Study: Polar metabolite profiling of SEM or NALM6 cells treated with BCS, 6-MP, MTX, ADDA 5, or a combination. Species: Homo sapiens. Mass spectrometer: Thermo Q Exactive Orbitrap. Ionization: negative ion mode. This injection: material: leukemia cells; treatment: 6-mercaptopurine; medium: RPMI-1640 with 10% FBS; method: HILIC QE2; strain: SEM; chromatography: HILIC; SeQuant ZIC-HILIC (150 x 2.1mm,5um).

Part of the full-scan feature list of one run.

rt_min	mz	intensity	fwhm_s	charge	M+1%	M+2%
11.34	135.026	8.1e5	9	-	-	-
11.36	357.970	7.0e5	15	1	15	9
11.36	241.012	5.5e5	10	-	-	-
11.36	317.015	3.3e5	14	1	15	-
11.36	135.041	1.7e5	12	-	-	-
11.39	201.053	1.3e6	13	1	7	-
11.39	76.970	3.4e5	40	-	-	-
11.39	372.004	3.0e5	12	-	-	-
11.39	142.016	1.9e5	21	-	-	-
11.41	88.988	1.1e6	18	-	-	-
11.41	341.073	8.6e5	14	1	18	-
11.41	228.997	7.0e5	47	1	11	-
11.41	98.025	2.4e5	90	-	-	-
11.41	267.036	1.7e5	9	-	-	-
11.41	135.057	1.7e5	15	-	-	-
11.43	391.033	2.0e5	25	-	-	-
11.44	261.949	9.1e5	15	-	-	-
11.46	135.074	2.6e5	6	-	-	-
11.49	359.074	8.0e5	16	-	-	-
11.51	285.073	6.8e5	11	1	16	-
11.51	206.031	1.0e6	15	1	9	-
11.51	96.960	8.0e5	28	-	-	-
11.51	134.047	7.8e5	13	-	-	-
11.51	135.026	6.0e5	13	-	-	-
11.51	144.032	2.0e5	45	-	-	-
11.51	154.976	1.9e5	15	-	-	-
11.54	303.084	1.1e6	11	-	-	-
11.54	403.032	5.0e5	19	-	-	-
11.54	237.026	4.2e5	23	-	-	-
11.54	88.004	3.2e5	94	-	-	-
11.54	451.074	3.2e5	18	1	20	-
11.54	332.044	1.7e5	13	-	-	-
11.56	334.023	3.4e5	12	1	17	-
11.56	404.028	1.7e6	21	1	16	-
11.56	334.011	1.3e6	10	-	-	-
11.56	421.043	9.9e5	20	-	-	-
11.56	188.021	7.6e5	36	-	-	-
11.56	127.005	7.6e5	42	-	-	-
11.56	360.058	3.1e5	21	1	20	-
11.56	184.987	2.7e5	18	-	-	-
11.56	350.054	2.2e5	15	-	-	-
11.56	368.977	2.1e5	10	-	-	-
11.56	214.017	1.8e5	34	-	-	-
11.56	316.012	1.8e5	10	-	-	-
11.59	149.010	7.8e5	12	-	-	-
11.59	263.022	5.4e5	12	1	13	-
11.59	99.009	5.4e5	24	-	-	-
11.59	72.993	4.2e5	22	-	-	-
11.59	246.991	2.5e5	7	-	-	-
11.59	262.025	1.7e5	10	-	-	-
11.61	117.021	6.9e5	21	-	-	-
11.61	135.073	3.5e5	6	-	-	-
11.61	158.011	2.4e5	37	-	-	-
11.61	402.012	2.3e5	13	-	-	-
11.61	261.966	1.7e5	14	-	-	-
11.63	488.051	3.5e5	16	1	26	-
11.63	365.018	1.9e5	11	-	-	-
11.64	88.988	1.3e6	6	-	-	-
11.64	235.046	4.1e5	14	-	-	-
11.64	263.052	2.6e5	11	-	-	-
11.64	254.980	2.4e5	16	-	-	-
11.64	293.050	2.3e5	27	-	-	-
11.64	397.062	1.8e5	22	-	-	-
11.66	135.026	4.1e5	9	-	-	-
11.66	335.043	2.2e5	19	-	-	-
11.69	134.990	2.7e5	10	-	-	-
11.69	179.021	2.4e5	10	-	-	-
11.69	517.997	2.4e5	23	-	-	-
11.69	265.057	2.1e5	9	-	-	-
11.71	440.998	3.6e5	12	1	29	-
11.71	96.960	9.8e5	12	-	-	-
11.71	337.022	5.1e5	9	1	11	-
11.71	285.025	2.7e5	13	1	15	-
11.73	424.042	2.0e6	10	-	-	-
11.73	353.054	2.4e5	9	-	-	-
11.74	100.988	1.3e6	6	-	-	-
11.74	406.044	7.5e5	13	1	15	-
11.74	439.035	4.6e5	9	-	-	-
11.74	165.033	3.2e5	12	-	-	-
11.74	312.008	2.0e5	33	-	-	-
11.74	450.089	1.8e5	14	-	-	-
11.76	417.053	2.3e5	10	-	-	-
11.78	578.961	8.4e5	21	1	29	16
11.78	409.044	3.8e5	40	-	-	-
11.78	365.037	3.6e5	13	1	11	-
11.79	362.085	2.4e6	13	1	13	4
11.79	100.988	1.9e6	12	-	-	-
11.79	424.055	1.4e6	18	1	8	-
11.79	267.036	1.1e6	12	-	-	-
11.79	409.099	9.6e5	19	-	-	-
11.79	381.079	4.7e5	16	1	21	-
11.79	423.058	4.2e5	19	-	-	-
11.79	348.058	4.0e5	15	-	-	-
11.79	367.051	2.5e5	25	-	-	-
11.79	383.064	2.3e5	9	-	-	-
11.79	193.036	2.2e5	10	-	-	-
11.79	546.987	2.1e5	17	1	24	-
11.79	405.048	2.0e5	13	-	-	-
11.79	328.980	1.8e5	24	-	-	-
11.79	323.061	1.7e5	12	-	-	-
11.81	381.049	2.0e5	18	-	-	-
11.81	87.009	1.9e6	18	-	-	-
11.81	441.050	7.4e5	12	-	-	-
11.81	313.004	6.6e5	38	-	-	-
11.81	290.100	2.7e5	15	-	-	-
11.81	439.022	1.7e5	12	1	24	-
11.83	443.014	7.8e5	13	-	-	-
11.83	279.036	3.2e5	12	-	-	-
11.83	572.123	3.1e5	9	1	26	-
11.84	304.996	2.2e6	10	1	9	-
11.84	336.057	8.3e5	18	-	-	-
11.84	304.000	6.2e5	12	-	-	-
11.84	345.058	3.7e5	19	-	-	-
11.84	460.052	2.5e5	14	-	-	-
11.84	410.103	2.2e5	14	-	-	-
11.84	318.095	2.1e5	14	1	25	-
11.84	277.018	2.0e5	16	-	-	-
11.84	148.035	1.9e5	21	-	-	-
11.86	320.993	1.7e5	15	-	-	-
11.86	242.031	8.3e5	11	1	8	-
11.86	233.011	7.2e5	12	-	-	-
11.86	245.011	6.9e5	11	1	8	-
11.86	340.982	4.9e5	15	-	-	-
11.86	211.035	4.8e5	16	-	-	-
11.86	99.009	4.8e5	215	-	-	-
11.88	263.022	1.2e6	12	-	-	-
11.89	322.972	1.7e6	13	1	10	3
11.89	418.960	5.6e5	13	1	19	-
11.89	200.954	5.0e5	12	-	-	-
11.89	221.939	4.6e5	13	-	-	-
11.89	235.027	3.7e5	16	-	-	-
11.89	262.025	3.6e5	11	1	17	27
11.89	215.057	2.1e5	18	-	-	-
11.89	321.008	2.0e5	16	-	-	-
11.89	132.000	2.0e5	12	-	-	-
11.89	539.003	1.8e5	9	1	25	-
11.90	410.991	1.7e5	10	1	39	-
11.91	128.969	9.9e5	13	1	13	15
11.91	423.023	9.7e5	3	1	11	-
11.91	201.053	9.6e5	19	1	10	-
11.91	290.948	8.1e5	12	1	14	16
11.91	305.063	6.2e5	12	1	12	-
11.91	132.996	5.9e5	13	-	-	-
11.91	296.026	4.4e5	18	-	-	-
11.91	202.942	4.3e5	13	-	-	-
11.91	338.967	3.8e5	4	-	-	-
11.91	161.028	3.3e5	10	-	-	-
11.91	422.026	2.6e5	4	-	-	-
11.91	617.956	1.7e5	16	1	43	14
11.93	299.916	4.8e5	12	-	-	-
11.93	617.155	4.4e5	10	1	20	-
11.93	222.937	4.2e5	13	-	-	-
11.93	110.971	4.1e5	18	-	-	-
11.93	278.015	4.1e5	19	1	15	-
11.93	204.981	3.3e5	13	-	-	-
11.93	88.966	3.2e5	6	-	-	-
11.93	273.006	2.7e5	12	-	-	-
11.93	165.035	2.6e5	10	-	-	-
11.93	222.944	2.6e5	13	-	-	-
11.93	304.012	2.6e5	15	-	-	-
11.93	191.038	2.0e5	15	-	-	-
11.96	226.933	5.0e5	12	-	-	-
11.96	88.991	4.8e5	9	-	-	-
11.96	154.949	4.6e5	13	-	-	-
11.96	149.956	4.0e5	13	-	-	-
11.96	588.076	3.5e5	12	-	-	-
11.96	263.052	3.3e5	12	-	-	-
11.96	376.895	1.8e5	13	-	-	-
11.98	364.053	1.2e6	17	1	20	4
11.98	292.068	5.2e5	28	-	-	-
11.98	300.914	3.0e5	13	-	-	-
11.98	200.966	2.2e5	18	-	-	-
12.01	219.063	4.8e5	15	-	-	-
12.06	96.960	2.3e6	21	-	-	-
12.06	210.973	2.2e5	15	-	-	-
12.06	288.950	1.7e5	13	-	-	-
12.11	105.020	1.2e6	20	-	-	-
12.11	594.927	3.3e5	11	-	-	-
12.13	320.063	3.9e5	23	-	-	-
12.13	78.959	2.0e5	10	-	-	-
12.15	235.010	7.7e5	13	-	-	-
12.18	484.966	2.6e5	15	-	-	-
12.18	231.015	2.9e5	16	-	-	-
12.18	304.982	2.6e5	18	-	-	-
12.21	504.930	1.8e6	15	1	23	16
12.21	142.016	3.5e5	20	-	-	-
12.21	392.904	3.3e5	16	1	20	-
12.21	111.021	2.0e5	18	-	-	-
12.23	251.962	8.8e5	17	2	22	-
12.23	362.085	1.1e6	15	1	13	-
12.23	402.996	7.7e5	17	-	-	-
12.23	194.928	6.7e5	15	-	-	-
12.23	186.005	6.2e5	15	-	-	-
12.23	460.052	3.3e5	12	1	19	-
12.23	216.910	3.1e5	30	-	-	-
12.23	174.042	2.4e5	15	-	-	-
12.23	98.956	1.8e5	23	-	-	-
12.25	442.018	3.0e5	17	-	-	-
12.28	365.037	2.7e5	18	-	-	-
12.28	124.018	1.9e6	14	1	7	-
12.28	123.010	1.2e6	14	1	9	-
12.28	133.016	1.1e6	45	-	-	-
12.28	125.026	8.5e5	15	-	-	-
12.28	440.049	2.5e5	11	-	-	-
12.31	216.016	1.6e6	18	-	-	-
12.31	305.063	3.2e5	13	1	16	-
12.31	415.956	2.9e5	15	-	-	-
12.31	318.047	2.3e5	27	1	14	-
12.33	290.968	5.9e5	15	1	7	-
12.33	244.047	4.2e5	12	1	17	-
12.38	422.039	2.1e5	26	1	13	-
12.41	111.010	1.3e6	79	1	6	-
12.43	289.068	2.8e5	13	-	-	-
12.43	361.053	2.5e5	11	-	-	-
12.43	163.026	2.1e6	15	1	6	-
12.43	145.016	1.4e6	54	-	-	-
12.43	338.989	4.7e5	23	-	-	-
12.45	360.069	3.3e5	14	-	-	-
12.45	310.989	2.2e5	15	-	-	-
12.49	604.071	2.2e5	13	1	22	-
12.50	482.980	1.8e5	14	-	-	-
12.51	363.018	6.3e5	14	1	11	3
12.51	108.005	2.9e5	18	-	-	-
12.51	201.041	2.1e5	21	-	-	-
12.53	402.012	2.2e5	15	1	7	-
12.54	481.978	2.0e6	15	-	-	-
12.54	477.100	4.8e5	14	1	19	-
12.56	503.946	3.7e5	15	-	-	-
12.56	251.470	5.2e5	17	2	22	-
12.56	359.026	1.9e5	14	-	-	-
12.56	219.015	1.9e5	18	-	-	-
12.58	421.063	4.0e5	17	-	-	-
12.59	344.978	2.8e5	15	1	7	-
12.59	153.990	2.2e5	11	-	-	-
12.59	277.057	1.7e5	30	-	-	-
12.61	247.010	5.2e5	14	1	13	-
12.61	382.063	7.2e5	14	1	14	5
12.61	198.060	3.7e5	9	-	-	-
12.61	360.058	3.4e5	18	-	-	-
12.61	449.058	2.6e5	14	1	23	-
12.64	337.042	3.9e5	33	1	21	-
12.64	274.057	2.8e5	16	1	19	-
12.66	110.992	2.0e6	8	-	-	-
12.66	197.978	1.5e6	17	-	-	-
12.66	378.029	1.4e6	14	-	-	-
12.66	135.031	1.3e6	23	-	-	-
12.66	381.049	8.7e5	14	1	10	-
12.66	197.913	7.6e5	17	-	-	-
12.66	153.991	4.7e5	9	-	-	-
12.66	304.079	4.3e5	11	1	10	-
12.66	166.016	3.0e5	15	-	-	-
12.66	153.947	2.8e5	17	-	-	-
12.66	453.089	2.6e5	24	-	-	-
12.66	363.038	2.1e5	24	-	-	-
12.69	335.062	1.1e6	81	1	14	-
12.69	330.047	2.8e5	15	1	8	-
12.69	184.026	2.4e5	20	-	-	-
12.69	197.969	1.9e5	8	-	-	-
12.71	108.005	1.9e6	9	1	9	9
12.71	124.996	8.4e5	15	-	-	-
12.71	107.992	6.0e5	18	-	-	-
12.71	125.008	3.0e5	17	-	-	-
12.71	140.037	2.8e5	15	-	-	-
12.71	167.990	2.6e5	18	-	-	-
12.71	156.014	2.3e5	425	-	-	-
12.71	286.068	1.9e5	13	-	-	-
12.74	151.995	2.1e6	15	-	-	-
12.74	319.031	8.8e5	15	1	11	-
12.74	219.969	4.9e5	21	-	-	-
12.74	154.003	4.5e5	17	-	-	-
12.74	390.068	4.5e5	15	1	19	-
12.74	380.053	2.2e5	15	-	-	-
12.74	379.032	2.0e5	15	-	-	-
12.74	233.031	1.7e5	14	-	-	-
12.76	197.997	1.7e6	17	-	-	-
12.76	136.995	7.7e5	17	-	-	-
12.76	168.985	7.1e5	18	-	-	-
12.76	138.987	5.7e5	20	-	-	-
12.76	198.000	4.5e5	15	-	-	-
12.76	197.972	3.4e5	15	-	-	-
12.76	236.998	3.3e5	24	-	-	-
12.76	139.995	2.9e5	18	-	-	-
12.76	418.963	2.8e5	13	-	-	-
12.76	351.057	2.1e5	9	-	-	-
12.76	137.037	2.0e5	400	-	-	-
12.79	135.988	7.9e5	18	-	-	-
12.79	87.009	5.8e5	15	-	-	-
12.79	339.057	5.0e5	14	-	-	-
12.79	123.996	2.4e5	18	-	-	-
12.79	152.999	2.1e5	12	-	-	-
12.79	169.015	1.8e5	27	-	-	-
12.81	169.993	1.2e6	33	1	9	-
12.81	153.992	5.2e5	12	-	-	-
12.81	251.041	2.2e5	17	-	-	-
12.81	154.995	2.1e5	18	-	-	-
12.83	461.058	1.3e6	16	1	21	5
12.83	267.072	3.6e5	15	1	13	-
12.83	259.046	2.6e5	17	-	-	-
12.84	111.010	8.1e5	167	-	-	-
12.84	287.041	3.2e5	15	1	15	-
12.84	226.019	3.1e5	33	-	-	-
12.84	171.140	2.2e5	464	-	-	-
12.84	383.047	1.7e5	12	-	-	-
12.86	458.903	2.4e5	30	-	-	-
12.89	349.042	3.1e5	13	1	14	-
12.91	197.915	3.0e5	6	-	-	-
12.96	375.069	2.5e5	15	-	-	-
12.96	304.031	2.2e5	14	-	-	-
12.96	98.025	2.0e5	358	-	-	-
12.96	516.966	1.9e5	21	-	-	-
12.99	260.041	1.9e5	14	-	-	-
13.03	427.054	2.1e5	16	1	14	-
13.04	138.966	3.5e5	26	-	-	-
13.06	118.989	2.0e5	29	-	-	-
13.06	236.933	1.7e5	25	-	-	-
13.11	256.956	6.7e5	22	-	-	-
13.13	337.042	1.3e6	14	1	13	4
13.14	87.009	6.5e5	145	-	-	-
13.14	172.026	6.2e5	45	1	7	-
13.14	221.031	2.0e5	17	-	-	-
13.21	521.984	1.2e6	17	1	11	-
13.21	271.473	1.9e5	15	2	31	-
13.23	543.952	5.3e5	20	1	25	18
13.23	579.029	2.7e5	14	-	-	-
13.24	312.037	5.9e5	17	-	-	-
13.27	141.021	9.2e5	20	-	-	-
13.32	94.981	2.4e6	32	-	-	-
13.32	219.015	7.0e5	15	1	10	-
13.34	80.965	6.7e5	70	-	-	-
13.36	345.058	7.2e5	15	1	12	5
13.37	379.013	1.4e6	13	1	11	4
13.37	349.042	3.1e5	19	1	13	-
13.37	400.995	2.0e5	13	1	9	-
13.39	289.020	1.7e5	18	1	14	-
13.44	135.031	8.0e5	15	-	-	-
13.47	173.010	3.3e5	44	-	-	-
13.49	303.036	1.8e5	19	1	15	-
13.55	229.959	1.8e5	26	-	-	-
13.57	187.967	1.9e5	15	-	-	-
13.60	259.010	1.7e5	15	1	14	-
13.64	337.042	1.1e6	28	1	12	-
13.75	117.021	3.6e5	296	-	-	-
13.77	394.064	3.4e5	18	1	14	4
13.88	319.031	3.9e5	16	-	-	-
13.90	345.058	6.8e5	14	-	-	-
13.95	418.030	4.0e5	12	1	13	-
13.95	373.042	3.4e5	14	1	16	-
13.97	240.052	2.2e6	12	1	10	-
13.97	364.027	2.5e5	15	-	-	-
13.98	342.045	1.3e6	14	1	11	-
13.98	110.026	8.2e5	15	1	8	-
13.98	216.052	5.0e5	12	1	10	-
13.98	159.529	3.5e5	12	2	11	-
13.98	663.117	3.0e5	9	1	31	-
13.98	284.042	2.9e5	12	1	15	-
13.98	440.012	2.5e5	14	1	13	-
13.98	172.063	2.2e5	15	-	-	-
13.98	196.063	1.8e5	12	-	-	-
14.00	273.062	6.1e5	17	1	12	-
14.00	213.041	1.7e5	17	-	-	-
14.03	335.063	8.4e5	17	1	12	-
14.06	165.021	2.2e5	364	-	-	-
14.08	217.036	2.2e5	23	-	-	-
14.11	275.041	2.6e5	18	1	12	-
14.41	80.965	6.2e5	24	-	-	-
14.47	336.058	1.8e5	14	1	14	-
14.51	347.026	1.2e6	17	1	14	3
14.54	185.988	2.4e5	129	-	-	-
14.67	94.981	2.4e6	17	-	-	-
14.69	131.084	1.3e6	24	-	-	-
14.69	195.087	3.8e5	26	-	-	-
14.72	183.114	1.2e6	23	-	-	-
14.72	178.061	3.4e5	26	1	7	-
14.74	138.095	4.3e5	23	-	-	-
14.74	188.021	1.8e5	95	-	-	-
14.89	519.050	2.0e5	18	1	22	-
14.90	116.930	5.9e5	58	-	-	-
14.90	80.965	5.8e5	12	-	-	-
14.92	229.977	2.6e5	124	1	9	-
15.00	254.982	3.0e5	15	1	7	5
15.02	194.907	3.2e5	65	-	-	-
15.10	94.981	2.2e6	40	-	-	-
15.10	80.965	5.4e5	9	-	-	-
15.15	214.000	1.0e6	167	1	8	-
15.39	170.011	5.1e5	171	-	-	-
15.49	80.965	5.7e5	25	-	-	-
15.49	141.021	1.9e5	17	-	-	-
15.62	135.031	6.0e5	6	-	-	-
15.64	111.010	4.2e5	19	-	-	-
15.64	166.056	1.8e5	384	-	-	-
15.80	94.981	2.2e6	28	-	-	-
15.80	378.989	6.6e5	19	1	16	4
15.82	412.955	1.2e6	21	-	-	-
15.82	366.971	2.4e5	25	1	15	-
15.85	432.943	2.5e5	19	1	16	10
15.85	322.981	2.2e5	20	-	-	-
15.85	413.959	2.0e5	19	-	-	-
15.85	168.985	1.7e5	22	-	-	-
15.90	80.965	6.0e5	43	-	-	-
15.92	426.955	2.5e5	6	1	12	6
